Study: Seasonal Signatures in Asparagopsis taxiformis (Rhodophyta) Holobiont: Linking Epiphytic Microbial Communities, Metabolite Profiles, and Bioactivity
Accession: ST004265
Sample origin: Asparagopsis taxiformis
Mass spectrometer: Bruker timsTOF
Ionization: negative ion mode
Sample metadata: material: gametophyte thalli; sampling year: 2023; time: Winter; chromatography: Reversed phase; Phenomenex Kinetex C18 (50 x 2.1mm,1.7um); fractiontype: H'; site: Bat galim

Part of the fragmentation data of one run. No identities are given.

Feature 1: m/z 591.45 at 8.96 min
m/z 210.11 (I=23) m/z 255.24 (I=34) m/z 256.23 (I=54) m/z 350.24 (I=23) m/z 591.41 (I=71) m/z 591.45 (I=100)

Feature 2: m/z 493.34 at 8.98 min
m/z 255.24 (I=1) m/z 302.89 (I=1) m/z 363.19 (I=1) m/z 452.12 (I=1) m/z 458.44 (I=1) m/z 491.32 (I=4) m/z 493.26 (I=1) m/z 493.28 (I=1) m/z 493.34 (I=100)

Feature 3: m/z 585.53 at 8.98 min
m/z 255.23 (I=100) m/z 256.24 (I=15) m/z 257.24 (I=1)

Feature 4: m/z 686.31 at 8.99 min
m/z 126.91 (I=52) m/z 227.21 (I=41) m/z 255.23 (I=29) m/z 312.29 (I=33) m/z 429.34 (I=36) m/z 686.40 (I=44) m/z 686.51 (I=100)

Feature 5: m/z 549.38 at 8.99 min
m/z 126.90 (I=9) m/z 229.18 (I=100) m/z 230.18 (I=15) m/z 255.23 (I=13) m/z 293.24 (I=9) m/z 319.20 (I=7)

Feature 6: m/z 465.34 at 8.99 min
m/z 126.91 (I=8) m/z 223.08 (I=10) m/z 389.25 (I=30) m/z 405.28 (I=11) m/z 407.27 (I=100) m/z 465.30 (I=57) m/z 465.34 (I=72)

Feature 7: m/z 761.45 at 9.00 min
m/z 161.10 (I=25) m/z 667.37 (I=13) m/z 761.45 (I=100)

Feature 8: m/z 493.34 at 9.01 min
m/z 239.08 (I=1) m/z 255.23 (I=1) m/z 363.19 (I=1) m/z 449.82 (I=1) m/z 491.32 (I=3) m/z 493.34 (I=100)

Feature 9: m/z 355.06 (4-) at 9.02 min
m/z 126.91 (I=16) m/z 255.23 (I=58) m/z 256.23 (I=33) m/z 257.24 (I=5) m/z 306.26 (I=7) m/z 355.06 (I=100) m/z 355.16 (I=5) m/z 355.32 (I=80) m/z 357.06 (I=4) m/z 357.32 (I=5) m/z 597.81 (I=3) m/z 627.83 (I=4)

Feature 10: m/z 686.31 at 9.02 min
m/z 167.07 (I=20) m/z 312.29 (I=23) m/z 356.33 (I=28) m/z 407.27 (I=21) m/z 686.50 (I=100)

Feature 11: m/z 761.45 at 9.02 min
m/z 161.10 (I=25) m/z 761.46 (I=100)

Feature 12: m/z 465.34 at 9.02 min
m/z 157.12 (I=7) m/z 389.25 (I=54) m/z 405.29 (I=10) m/z 407.27 (I=100) m/z 465.30 (I=19) m/z 465.35 (I=28)

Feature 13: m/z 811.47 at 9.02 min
m/z 109.07 (I=22) m/z 126.91 (I=20) m/z 641.39 (I=27) m/z 811.47 (I=100)

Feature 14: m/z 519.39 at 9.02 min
m/z 473.39 (I=100)

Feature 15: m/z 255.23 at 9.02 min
m/z 237.22 (I=1) m/z 255.23 (I=100)

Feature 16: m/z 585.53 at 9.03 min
m/z 255.23 (I=100) m/z 256.24 (I=15) m/z 257.24 (I=2)

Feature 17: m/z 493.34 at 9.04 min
m/z 255.23 (I=1) m/z 363.18 (I=1) m/z 433.26 (I=1) m/z 491.32 (I=4) m/z 493.34 (I=100)

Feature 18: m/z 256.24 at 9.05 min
m/z 237.22 (I=9) m/z 256.24 (I=100)

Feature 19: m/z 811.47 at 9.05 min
m/z 126.91 (I=46) m/z 265.18 (I=11) m/z 265.19 (I=10) m/z 811.47 (I=100)

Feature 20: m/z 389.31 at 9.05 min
m/z 372.23 (I=100)

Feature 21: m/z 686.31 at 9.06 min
m/z 284.26 (I=31) m/z 355.06 (I=41) m/z 355.32 (I=100) m/z 686.51 (I=87)

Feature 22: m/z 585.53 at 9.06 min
m/z 255.23 (I=100) m/z 256.24 (I=16) m/z 257.24 (I=1)

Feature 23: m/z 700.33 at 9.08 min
m/z 126.91 (I=53) m/z 167.07 (I=75) m/z 312.29 (I=100) m/z 313.30 (I=29) m/z 476.28 (I=34) m/z 496.29 (I=39) m/z 641.57 (I=56) m/z 642.57 (I=28) m/z 700.44 (I=33)

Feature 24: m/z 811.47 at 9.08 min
m/z 126.91 (I=51) m/z 279.23 (I=11) m/z 293.28 (I=15) m/z 811.43 (I=14) m/z 811.47 (I=100)

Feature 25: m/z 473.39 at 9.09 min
m/z 457.36 (I=15) m/z 473.31 (I=14) m/z 473.39 (I=100)

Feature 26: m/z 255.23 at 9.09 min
m/z 253.22 (I=1) m/z 255.23 (I=100)

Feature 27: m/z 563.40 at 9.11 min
m/z 229.18 (I=100) m/z 230.18 (I=12) m/z 243.20 (I=5) m/z 255.22 (I=5) m/z 255.23 (I=15) m/z 256.23 (I=5) m/z 281.25 (I=35) m/z 282.25 (I=6) m/z 333.21 (I=10) m/z 563.40 (I=9)

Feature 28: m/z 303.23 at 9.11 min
m/z 219.09 (I=3) m/z 255.23 (I=3) m/z 256.24 (I=18) m/z 256.26 (I=2) m/z 287.23 (I=2) m/z 303.23 (I=100)

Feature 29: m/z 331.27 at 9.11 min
m/z 126.91 (I=31) m/z 331.06 (I=22) m/z 331.25 (I=17) m/z 331.27 (I=100) m/z 331.29 (I=48)

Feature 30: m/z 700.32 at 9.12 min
m/z 126.90 (I=75) m/z 167.07 (I=28) m/z 264.99 (I=42) m/z 312.29 (I=100) m/z 313.29 (I=79) m/z 456.27 (I=25) m/z 496.28 (I=34) m/z 641.58 (I=90) m/z 642.58 (I=31)
